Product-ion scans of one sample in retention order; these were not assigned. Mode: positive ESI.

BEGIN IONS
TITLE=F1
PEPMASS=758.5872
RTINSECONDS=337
184.054 999
575.503 531
671.517 445
758.594 418
672.525 269
576.504 162
185.059 105
577.512 97
420.340 72
684.562 66
437.192 61
686.565 60
622.489 59
165.106 53
336.110 52
END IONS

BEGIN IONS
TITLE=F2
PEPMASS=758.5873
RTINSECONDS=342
184.055 999
575.505 779
758.592 483
671.520 433
672.529 338
576.507 297
176.047 116
673.531 116
263.230 115
577.518 107
684.548 103
185.058 98
337.264 78
186.058 66
163.989 63
86.070 61
622.493 53
621.485 52
END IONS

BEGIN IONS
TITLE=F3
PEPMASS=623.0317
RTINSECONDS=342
540.004 999
623.032 986
477.987 384
558.016 342
393.963 240
475.988 215
455.984 215
413.970 135
415.966 134
331.943 115
351.952 77
289.933 76
541.003 75
457.982 67
353.947 61
373.956 57
395.962 55
125.967 48
END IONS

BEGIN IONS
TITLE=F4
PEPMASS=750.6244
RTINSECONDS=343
750.625 999
488.391 197
531.403 115
498.376 102
489.405 85
437.184 78
491.370 67
236.137 66
93.044 57
154.988 55
532.405 52
534.416 46
470.379 45
338.262 44
END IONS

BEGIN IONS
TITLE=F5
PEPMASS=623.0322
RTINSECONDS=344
623.032 999
540.003 805
477.985 300
558.015 281
475.990 176
455.984 172
393.963 162
415.968 125
413.971 124
331.944 100
541.007 91
351.951 70
289.933 53
457.981 52
353.946 51
290.915 41
329.947 41
395.960 41
END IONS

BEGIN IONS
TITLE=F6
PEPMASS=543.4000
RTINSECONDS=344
483.377 999
484.381 380
543.400 249
485.382 47
END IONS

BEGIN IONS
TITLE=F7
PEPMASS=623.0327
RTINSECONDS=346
540.004 999
623.031 936
477.985 343
558.016 290
475.992 229
393.963 177
455.982 174
413.972 135
331.945 131
415.967 119
541.006 99
351.951 68
457.980 62
373.953 54
287.936 53
395.961 46
289.933 42
353.949 40
END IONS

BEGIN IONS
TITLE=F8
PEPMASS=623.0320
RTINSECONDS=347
623.031 999
540.004 974
477.986 373
558.016 335
393.964 225
455.984 225
475.991 184
413.973 154
415.966 146
331.945 111
351.952 92
541.008 78
289.932 60
457.977 58
373.956 50
395.959 46
333.939 42
478.986 41
END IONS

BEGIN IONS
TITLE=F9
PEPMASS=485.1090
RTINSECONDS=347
485.108 999
301.050 20
164.898 17
176.048 17
302.052 17
END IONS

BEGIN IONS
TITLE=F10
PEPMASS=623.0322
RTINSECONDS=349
623.032 999
540.004 799
477.985 327
558.015 250
393.964 181
475.990 167
455.983 163
415.968 107
413.972 99
541.007 81
331.944 69
457.978 54
289.931 52
351.953 46
287.936 42
478.982 42
395.961 38
END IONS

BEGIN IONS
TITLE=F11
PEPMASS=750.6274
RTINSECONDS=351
750.629 999
488.393 427
498.375 162
489.391 146
336.110 87
236.137 85
531.398 84
480.364 79
499.383 68
144.079 68
470.370 50
337.266 48
491.368 48
91.028 45
184.057 42
155.088 41
END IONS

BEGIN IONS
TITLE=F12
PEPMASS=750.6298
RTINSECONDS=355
750.628 999
488.393 418
498.373 203
470.379 115
480.359 109
184.056 92
236.137 81
489.386 75
499.377 65
617.461 62
337.117 50
300.281 45
END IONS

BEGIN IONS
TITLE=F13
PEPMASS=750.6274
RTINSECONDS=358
750.627 999
488.390 301
236.134 188
498.376 150
489.400 81
499.374 67
470.383 51
184.052 45
715.421 41
480.368 39
532.404 36
471.381 35
618.460 35
327.992 33
END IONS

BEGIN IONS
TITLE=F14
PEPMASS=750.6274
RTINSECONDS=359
750.626 999
488.390 277
498.376 125
489.396 118
236.135 92
336.114 58
499.375 51
471.381 46
470.376 45
480.364 42
490.401 30
743.126 30
613.479 29
541.120 28
437.186 27
529.393 26
531.406 26
277.129 25
END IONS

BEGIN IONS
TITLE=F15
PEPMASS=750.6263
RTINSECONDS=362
750.626 999
488.390 296
498.378 129
489.393 116
184.056 71
236.135 69
499.382 46
470.386 45
162.031 43
490.405 39
336.111 37
311.082 28
437.187 25
622.011 24
334.928 23
747.479 23
END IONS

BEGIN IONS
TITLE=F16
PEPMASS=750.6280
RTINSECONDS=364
750.626 999
488.387 257
489.395 208
236.135 138
498.376 125
184.057 53
499.385 50
480.371 47
500.385 32
653.466 31
312.036 31
176.046 30
479.218 30
END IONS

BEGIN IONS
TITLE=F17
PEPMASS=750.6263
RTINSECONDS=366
750.625 999
488.393 404
498.376 111
489.398 79
470.383 51
236.131 50
437.197 31
575.495 28
231.044 28
192.996 26
184.053 24
337.269 24
573.487 23
279.178 23
END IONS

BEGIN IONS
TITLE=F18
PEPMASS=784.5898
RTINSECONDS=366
184.055 999
603.533 136
207.982 121
185.059 120
784.582 82
685.497 47
599.497 38
604.540 36
END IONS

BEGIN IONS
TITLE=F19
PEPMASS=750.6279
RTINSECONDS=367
750.625 999
488.392 265
498.377 125
236.134 108
489.396 80
470.376 47
336.110 45
437.193 43
633.458 43
184.059 41
499.383 38
176.044 32
635.462 30
490.396 29
651.467 29
484.361 26
559.148 26
573.492 26
END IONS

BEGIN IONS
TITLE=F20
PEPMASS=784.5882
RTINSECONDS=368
184.055 999
685.502 118
207.983 111
603.532 104
784.592 72
185.056 72
686.497 49
782.562 47
604.537 42
599.507 42
575.505 39
END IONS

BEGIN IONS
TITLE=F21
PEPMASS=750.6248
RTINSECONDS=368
750.630 999
488.391 397
498.380 133
236.134 95
489.393 91
480.374 34
86.067 28
562.489 28
481.373 27
END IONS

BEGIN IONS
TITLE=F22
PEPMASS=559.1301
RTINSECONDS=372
559.129 999
497.394 594
557.417 187
498.392 125
499.394 58
176.046 41
184.965 28
END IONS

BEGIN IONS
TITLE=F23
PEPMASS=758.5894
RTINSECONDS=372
184.055 999
671.524 805
672.528 409
575.505 396
758.595 391
576.506 250
599.496 123
684.553 120
185.059 104
600.502 80
673.531 72
685.570 66
577.532 62
263.221 51
498.375 50
621.498 49
492.376 46
120.941 45
END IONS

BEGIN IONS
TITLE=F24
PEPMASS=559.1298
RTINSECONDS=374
497.394 999
559.127 601
498.398 411
557.413 252
301.198 162
497.343 51
184.961 48
357.050 47
END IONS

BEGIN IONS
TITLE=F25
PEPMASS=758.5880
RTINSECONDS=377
184.055 999
575.504 350
671.523 317
758.593 204
672.532 136
576.505 132
599.505 89
673.534 56
600.506 47
185.061 46
601.511 40
95.059 34
498.372 33
163.987 31
END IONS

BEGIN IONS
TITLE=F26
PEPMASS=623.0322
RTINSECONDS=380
623.032 999
540.004 954
477.986 397
558.016 337
393.965 234
475.990 208
455.983 197
415.966 130
541.006 126
413.971 122
331.943 121
457.978 85
351.952 75
478.984 53
289.931 46
353.946 45
END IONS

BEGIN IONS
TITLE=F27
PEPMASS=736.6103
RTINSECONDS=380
736.611 999
474.375 404
498.375 163
475.382 108
236.136 101
599.500 58
456.367 57
499.380 56
480.363 44
144.079 24
500.388 22
184.056 16
457.365 16
481.371 15
461.196 15
476.379 15
575.492 13
END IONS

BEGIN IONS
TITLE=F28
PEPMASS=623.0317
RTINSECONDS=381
623.031 999
540.004 960
477.985 327
558.014 310
393.964 217
475.991 194
455.984 168
415.967 138
331.945 106
541.007 97
413.971 85
351.950 84
457.979 49
478.980 47
333.945 47
352.938 45
289.930 42
395.960 41
END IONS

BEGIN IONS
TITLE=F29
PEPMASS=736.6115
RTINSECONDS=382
736.611 999
474.377 368
236.135 142
498.377 129
475.378 105
381.292 72
599.501 61
499.379 48
456.364 46
461.199 29
480.364 28
476.382 24
600.512 23
305.241 17
144.081 17
481.371 17
457.362 16
482.381 14
END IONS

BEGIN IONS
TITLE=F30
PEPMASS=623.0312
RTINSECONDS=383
623.032 999
540.004 899
477.986 383
558.014 299
393.964 190
455.983 161
475.991 157
413.970 132
415.968 115
331.947 91
541.007 88
457.976 74
351.951 71
289.933 63
269.924 42
END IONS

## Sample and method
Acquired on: impact HD
Run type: pooled QC
Study: Mount Pisgah Mushrooms 2019 Samples
Keywords: Mushrooms, Mount Pisgah
Repository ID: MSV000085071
